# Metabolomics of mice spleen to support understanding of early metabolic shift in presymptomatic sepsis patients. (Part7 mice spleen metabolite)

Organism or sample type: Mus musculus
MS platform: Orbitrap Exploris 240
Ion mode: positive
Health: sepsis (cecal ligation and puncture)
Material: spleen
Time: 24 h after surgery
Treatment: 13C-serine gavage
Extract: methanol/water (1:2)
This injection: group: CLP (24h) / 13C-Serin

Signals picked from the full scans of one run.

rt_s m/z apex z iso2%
280 375.235 4.9e5 - -
280 147.076 4.4e5 - -
280 697.788 3.8e5 3 -
281 235.129 2.4e6 - -
281 697.956 4.8e5 - -
281 332.193 3.5e5 - -
281 239.147 3.2e5 - -
282 335.177 2.6e6 2 -
282 767.908 1.3e6 2 -
282 598.310 9.1e5 - -
282 317.182 4.6e5 - -
282 400.256 4.3e5 - -
282 204.087 3.5e5 - -
282 459.268 3.1e5 - -
282 265.085 1.7e6 - -
282 265.687 1.4e6 - -
282 222.656 1.3e6 2 -
282 406.220 1.3e6 - -
282 530.366 1.1e6 - -
282 344.062 8.7e5 - -
282 303.166 8.5e5 - -
282 559.320 7.4e5 - -
282 643.153 5.9e5 - -
282 203.613 5.6e5 - -
282 669.347 4.2e5 - -
283 359.240 1.4e6 - -
283 568.976 1.3e6 - -
283 398.227 1.1e6 - -
283 398.478 7.8e5 - -
283 569.645 6.3e5 - -
283 548.607 6.1e5 3 -
283 706.465 5.6e5 - -
283 124.052 4.2e5 - -
283 371.744 4.2e5 2 -
284 695.623 7.3e5 - -
284 695.824 6.7e5 - -
284 580.021 6.7e5 - -
284 642.242 5.6e5 - -
284 272.160 5.5e5 - -
284 642.150 5.1e5 - -
